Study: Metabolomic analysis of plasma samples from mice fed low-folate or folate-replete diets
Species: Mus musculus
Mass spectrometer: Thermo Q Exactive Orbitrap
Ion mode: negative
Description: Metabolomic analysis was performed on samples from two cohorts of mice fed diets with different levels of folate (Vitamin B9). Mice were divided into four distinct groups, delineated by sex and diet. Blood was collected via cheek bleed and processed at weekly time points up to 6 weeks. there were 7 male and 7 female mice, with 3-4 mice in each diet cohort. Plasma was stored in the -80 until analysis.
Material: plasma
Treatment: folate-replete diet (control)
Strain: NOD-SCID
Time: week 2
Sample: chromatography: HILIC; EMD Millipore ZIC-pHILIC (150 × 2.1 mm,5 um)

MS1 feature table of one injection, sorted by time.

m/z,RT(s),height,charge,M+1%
194.069,430,5.9e4,-,-
280.904,430,5.5e4,-,-
908.425,430,4.6e4,-,-
779.398,430,4.1e4,-,-
265.093,430,3.8e4,-,-
127.077,432,1.4e5,-,-
759.984,432,9.1e4,-,-
113.036,432,6.4e4,-,-
153.093,432,5.4e4,-,-
194.940,432,5.3e4,-,-
311.115,432,4.2e4,-,-
868.268,433,1.1e5,-,-
117.069,433,9.6e4,-,-
238.128,433,9.3e4,-,-
255.133,433,8.8e4,-,-
290.038,433,7.4e4,-,-
168.078,433,6.6e4,-,-
358.882,433,4.9e4,-,-
224.093,433,4.1e4,-,-
129.020,434,4.0e5,1,6
869.269,434,2.1e5,-,-
759.858,434,1.0e5,-,-
909.177,434,8.6e4,-,-
121.082,434,8.2e4,-,-
155.083,434,4.2e4,-,-
171.042,434,3.8e4,-,-
171.067,435,2.8e5,1,11
116.104,435,7.8e4,-,-
381.204,435,6.8e4,-,-
344.147,435,6.5e4,-,-
883.540,435,4.6e4,-,-
870.985,435,3.4e4,-,-
217.109,436,4.3e5,1,13
372.972,436,8.6e4,-,-
759.733,436,6.2e4,2,96
216.088,436,3.8e4,-,-
190.073,436,3.7e4,-,-
129.020,438,4.1e5,-,-
250.073,438,2.6e5,1,16
116.069,438,1.5e5,-,-
729.489,438,1.0e5,-,-
162.961,438,6.3e4,-,-
860.544,438,4.5e4,-,-
81.046,438,3.6e4,-,-
241.109,438,3.5e4,-,-
285.135,438,3.4e4,-,-
869.412,439,1.3e5,-,-
294.994,439,8.9e4,-,-
320.897,439,4.0e4,-,-
179.022,439,3.8e4,-,-
181.037,440,7.3e4,-,-
188.940,440,3.8e4,-,-
204.914,440,3.4e4,-,-
140.979,440,3.4e4,-,-
319.068,441,5.7e4,-,-
871.129,441,4.9e4,-,-
192.024,441,3.6e4,-,-
196.867,442,3.8e5,-,-
165.077,442,1.4e5,-,-
304.067,442,9.7e4,-,-
206.047,443,1.2e5,-,-
376.137,443,6.1e4,-,-
174.978,443,5.7e4,-,-
173.057,445,4.2e5,1,8
908.926,445,9.2e4,2,67
404.939,445,7.0e4,-,-
850.739,446,1.0e5,3,144
310.130,446,8.7e4,-,-
851.574,446,7.9e4,-,-
760.359,446,3.5e4,-,-
194.119,446,3.5e4,-,-
402.135,447,2.0e5,-,-
326.962,447,1.4e5,-,-
366.081,447,1.0e5,-,-
345.024,447,8.0e4,-,-
227.104,447,7.7e4,-,-
156.067,447,5.0e4,-,-
376.119,447,5.0e4,-,-
377.143,447,4.2e4,-,-
288.022,448,1.8e5,-,-
292.892,448,1.5e5,-,-
298.094,448,1.4e5,-,-
175.073,448,1.3e5,-,-
251.102,448,1.1e5,-,-
310.903,448,9.2e4,-,-
908.675,448,9.2e4,-,-
201.077,448,6.6e4,-,-
729.632,448,6.5e4,-,-
220.937,448,5.2e4,-,-
325.145,448,4.6e4,-,-
154.049,448,3.9e4,-,-
851.240,449,1.4e5,-,-
132.067,449,1.3e5,-,-
294.036,449,3.9e4,-,-
328.156,449,3.8e4,-,-
122.025,449,3.3e4,-,-
298.914,451,7.1e4,-,-
215.104,451,6.2e4,-,-
119.067,451,6.0e4,-,-
300.073,451,5.9e4,-,-
134.973,451,5.2e4,-,-
260.013,451,3.8e4,-,-
257.116,451,3.7e4,-,-
726.939,452,4.6e4,-,-
429.200,452,3.6e4,-,-
766.545,452,3.3e4,-,-
850.906,453,1.5e5,-,-
729.059,453,1.2e5,-,-
833.524,453,4.4e4,1,45
219.099,453,3.7e4,-,-
235.122,454,4.7e4,-,-
403.139,454,3.6e4,-,-
870.221,454,3.4e4,-,-
187.098,455,2.1e5,-,-
198.866,455,9.2e4,-,-
215.141,455,6.1e4,-,-
317.113,455,3.8e4,-,-
249.008,456,6.1e4,-,-
361.152,456,5.2e4,-,-
376.072,458,2.3e5,1,17
151.062,458,2.0e5,-,-
308.082,458,8.8e4,-,-
369.111,458,5.8e4,-,-
966.467,459,1.8e5,-,-
333.013,459,8.4e4,-,-
98.398,459,3.4e4,-,-
105.019,460,3.7e5,-,-
729.345,460,1.4e5,-,-
632.176,460,1.2e5,-,-
180.075,460,1.2e5,-,-
966.801,460,1.2e5,-,-
203.052,460,9.1e4,-,-
586.181,460,7.1e4,-,-
850.572,460,6.9e4,-,-
396.867,460,4.6e4,-,-
190.090,460,4.6e4,-,-
261.135,460,4.0e4,-,-
965.667,460,3.6e4,-,-
179.057,461,4.6e5,-,-
870.020,461,9.8e4,-,-
729.202,461,9.3e4,-,-
594.212,461,9.3e4,1,34
271.094,461,8.9e4,-,-
432.010,461,8.8e4,-,-
269.000,461,8.1e4,-,-
159.030,461,7.7e4,-,-
414.000,461,7.4e4,-,-
372.095,461,6.2e4,-,-
242.104,461,5.1e4,-,-
726.739,461,4.6e4,-,-
937.633,461,3.7e4,-,-
134.061,461,3.5e4,-,-
155.083,461,3.4e4,-,-
189.091,462,3.6e5,-,-
269.115,462,3.6e5,1,11
232.925,462,3.2e5,-,-
966.911,462,1.2e5,-,-
218.023,462,1.2e5,-,-
403.178,462,1.1e5,-,-
349.151,462,9.8e4,-,-
181.064,462,9.0e4,-,-
795.242,462,7.9e4,1,51
302.136,462,7.5e4,-,-
392.147,462,5.9e4,-,-
361.142,462,5.4e4,-,-
604.239,462,5.2e4,-,-
371.169,462,3.9e4,-,-
363.057,462,3.8e4,-,-
228.050,462,3.7e4,-,-
236.025,462,3.5e4,-,-
210.078,462,3.4e4,-,-
939.647,462,3.4e4,-,-
163.041,464,2.8e5,-,-
168.078,464,2.4e5,-,-
217.120,464,2.2e5,1,14
399.098,464,2.1e5,1,29
405.105,464,2.1e5,1,23
119.035,464,1.7e5,-,-
119.050,464,1.5e5,-,-
409.125,464,1.2e5,-,-
869.619,464,9.6e4,2,81
342.168,464,7.7e4,-,-
341.162,464,6.4e4,-,-
172.071,464,6.3e4,-,-
155.002,464,5.5e4,-,-
421.080,464,5.5e4,-,-
862.560,464,4.6e4,-,-
364.949,464,4.4e4,-,-
461.978,464,3.7e4,-,-
212.076,465,2.5e5,1,22
286.971,465,1.9e5,-,-
401.183,465,1.8e5,-,-
289.105,465,1.5e5,-,-
966.356,465,1.2e5,3,129
415.133,465,1.0e5,-,-
354.084,465,1.0e5,-,-
304.982,465,6.9e4,-,-
362.019,465,6.6e4,-,-
729.059,465,6.1e4,-,-
207.997,465,6.0e4,-,-
